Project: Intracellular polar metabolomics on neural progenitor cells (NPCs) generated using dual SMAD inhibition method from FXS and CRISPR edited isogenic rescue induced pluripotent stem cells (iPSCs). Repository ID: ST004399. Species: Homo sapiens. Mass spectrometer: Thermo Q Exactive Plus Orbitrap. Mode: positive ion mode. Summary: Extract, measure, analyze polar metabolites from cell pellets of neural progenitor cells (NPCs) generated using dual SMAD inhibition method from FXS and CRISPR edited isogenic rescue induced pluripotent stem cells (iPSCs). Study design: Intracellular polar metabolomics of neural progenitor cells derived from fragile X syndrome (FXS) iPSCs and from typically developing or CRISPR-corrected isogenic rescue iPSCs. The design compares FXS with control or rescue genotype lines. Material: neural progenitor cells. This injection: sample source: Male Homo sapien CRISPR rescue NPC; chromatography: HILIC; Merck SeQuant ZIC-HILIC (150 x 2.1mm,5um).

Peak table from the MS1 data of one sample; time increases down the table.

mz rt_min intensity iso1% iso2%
82.066 9.99 7.7e4 - -
215.103 9.99 7.4e4 - -
337.171 9.99 5.6e4 - -
766.775 10.02 2.2e5 - -
873.091 10.02 2.2e5 - -
174.022 10.02 1.6e5 - -
398.068 10.02 1.3e5 - -
470.144 10.02 1.2e5 - -
348.086 10.02 1.1e5 - -
266.109 10.02 1.0e5 - -
366.319 10.02 9.0e4 - -
365.871 10.02 6.6e4 - -
291.064 10.04 6.6e5 15 -
219.043 10.04 6.1e5 - -
731.185 10.04 5.7e5 28 -
577.184 10.04 5.5e5 17 -
88.022 10.04 3.3e5 - -
91.523 10.04 2.7e5 - -
823.928 10.04 2.7e5 - -
134.027 10.04 2.6e5 - -
830.590 10.04 2.0e5 - -
139.098 10.04 1.8e5 - -
295.660 10.04 1.5e5 - -
126.091 10.04 8.9e4 - -
145.051 10.04 8.5e4 - -
146.043 10.04 7.2e4 - -
142.050 10.04 7.1e4 - -
215.094 10.04 5.6e4 - -
220.027 10.04 5.5e4 - -
824.262 10.07 1.3e5 - -
137.070 10.07 1.3e5 - -
988.112 10.07 1.3e5 - -
163.098 10.07 9.6e4 - -
349.069 10.07 9.5e4 - -
248.076 10.07 7.5e4 - -
100.022 10.07 5.7e4 - -
366.077 10.09 5.2e5 - -
98.060 10.09 2.8e5 - -
766.852 10.09 1.9e5 - -
538.082 10.09 1.7e5 - -
830.339 10.09 1.5e5 - -
824.094 10.09 1.1e5 - -
274.014 10.09 9.3e4 - -
212.085 10.09 6.6e4 - -
81.034 10.09 6.4e4 - -
303.064 10.11 6.7e5 - -
766.698 10.11 3.7e5 - -
823.593 10.11 3.7e5 - -
705.795 10.11 2.9e5 65 -
712.221 10.11 1.8e5 - -
706.654 10.14 4.4e5 - -
341.020 10.14 9.2e4 - -
310.086 10.14 7.6e4 - -
348.122 10.14 6.4e4 - -
119.035 10.14 6.2e4 - -
617.697 10.16 3.9e5 18 -
766.929 10.16 1.8e5 - -
712.149 10.16 1.7e5 - -
711.790 10.16 1.5e5 97 -
712.363 10.16 1.4e5 - -
137.071 10.16 1.3e5 - -
261.037 10.16 7.3e4 - -
78.453 10.16 4.5e4 - -
706.511 10.18 4.7e5 - -
744.081 10.18 3.5e5 34 -
618.448 10.18 2.5e5 - -
766.622 10.18 2.1e5 - -
830.672 10.18 1.3e5 - -
618.574 10.18 1.3e5 - -
414.161 10.18 1.1e5 - -
118.082 10.18 9.8e4 - -
119.085 10.18 9.0e4 - -
225.016 10.18 7.8e4 - -
372.545 10.18 5.7e4 - -
220.003 10.18 5.5e4 - -
712.077 10.21 3.7e5 - -
823.426 10.21 2.9e5 102 -
712.005 10.21 2.2e5 - -
127.039 10.21 1.9e5 - -
88.040 10.21 1.8e5 - -
830.757 10.21 1.5e5 - -
393.708 10.21 1.4e5 - -
304.068 10.21 1.0e5 - -
375.114 10.21 8.5e4 - -
157.061 10.21 7.3e4 - -
241.082 10.23 2.8e5 - -
711.934 10.23 1.6e5 56 -
711.863 10.23 1.5e5 - -
257.113 10.23 7.2e4 - -
408.161 10.23 6.9e4 - -
243.026 10.23 6.4e4 - -
72.045 10.23 5.0e4 - -
158.045 10.26 4.5e5 - -
102.055 10.26 4.3e5 - -
263.087 10.26 3.5e5 - -
269.076 10.26 2.9e5 - -
631.170 10.26 2.3e5 - -
343.053 10.26 2.3e5 - -
245.076 10.26 1.1e5 - -
136.039 10.26 8.4e4 - -
426.171 10.26 6.9e4 - -
138.091 10.26 5.3e4 - -
712.220 10.28 3.6e5 - -
277.103 10.28 3.4e5 - -
195.076 10.28 7.1e4 - -
366.150 10.28 6.1e4 - -
126.066 10.28 6.0e4 - -
392.166 10.28 5.8e4 - -
200.037 10.28 5.0e4 - -
91.095 10.30 5.0e4 - -
183.113 10.33 4.3e5 - -
176.118 10.33 4.2e5 - -
319.132 10.33 2.4e5 - -
179.118 10.33 2.0e5 - -
165.121 10.33 1.9e5 - -
404.025 10.33 1.3e5 - -
232.083 10.33 1.3e5 - -
136.056 10.33 1.1e5 - -
509.154 10.33 1.1e5 - -
166.134 10.33 1.1e5 - -
206.081 10.33 8.1e4 - -
234.133 10.33 8.0e4 - -
142.097 10.33 6.7e4 - -
210.087 10.33 6.2e4 - -
154.097 10.33 5.4e4 - -
221.017 10.33 5.2e4 - -
197.092 10.33 5.2e4 - -
388.341 10.33 4.1e4 - -
163.086 10.35 1.2e5 - -
118.091 10.35 1.1e5 - -
136.097 10.35 5.4e4 - -
169.133 10.35 5.0e4 - -
247.106 10.37 6.2e4 - -
291.082 10.40 3.3e5 - -
134.045 10.40 2.7e5 - -
175.144 10.40 2.5e5 - -
164.008 10.40 5.5e4 - -
136.076 10.40 5.4e4 - -
142.123 10.40 4.9e4 - -
180.138 10.40 4.7e4 - -
178.072 10.40 3.8e4 - -
336.139 10.42 4.8e5 14 -
395.086 10.42 3.4e5 - -
130.123 10.42 7.2e4 - -
134.118 10.45 7.0e4 - -
220.003 10.45 4.5e4 - -
140.107 10.47 4.6e4 - -
150.055 10.47 4.2e4 - -
438.117 10.49 5.5e5 19 -
484.276 10.49 1.2e5 - -
142.948 10.49 6.9e4 - -
116.127 10.49 4.7e4 - -
179.048 10.49 4.5e4 - -
174.102 10.52 1.2e5 - -
118.082 10.52 1.1e5 - -
340.080 10.54 1.1e5 - -
197.128 10.54 1.1e5 - -
316.894 10.54 7.4e4 - -
212.084 10.54 6.8e4 - -
184.116 10.54 4.9e4 - -
621.568 10.57 6.2e5 - -
828.923 10.57 2.9e5 - -
78.881 10.57 1.4e5 - -
119.085 10.57 8.3e4 - -
78.929 10.57 7.0e4 - -
229.118 10.57 6.9e4 - -
179.081 10.57 4.9e4 - -
75.058 10.57 4.4e4 - -
621.193 10.59 5.6e5 71 -
828.756 10.59 5.0e5 - -
827.753 10.59 5.0e5 - -
238.038 10.59 3.9e5 - -
993.704 10.59 3.0e5 - -
993.303 10.59 2.4e5 - -
78.897 10.59 1.4e5 - -
120.066 10.59 6.5e4 - -
215.102 10.59 5.0e4 - -
137.107 10.59 4.9e4 - -
167.118 10.61 2.4e5 - -
162.102 10.61 1.7e5 - -
78.865 10.61 1.2e5 - -
192.113 10.61 9.4e4 - -
705.793 10.61 8.7e4 - -
136.067 10.61 8.2e4 - -
196.116 10.61 7.6e4 - -
191.081 10.61 7.4e4 - -
92.009 10.61 6.9e4 - -
73.085 10.61 5.1e4 - -
92.046 10.61 5.0e4 - -
169.133 10.61 4.9e4 - -
196.144 10.61 4.9e4 - -
89.060 10.61 4.1e4 - -
177.102 10.64 5.3e5 - -
188.176 10.64 2.4e5 - -
993.905 10.64 1.9e5 - -
78.913 10.64 1.2e5 - -
149.107 10.64 8.7e4 - -
158.129 10.64 8.6e4 - -
141.121 10.64 6.5e4 - -
91.991 10.64 6.1e4 - -
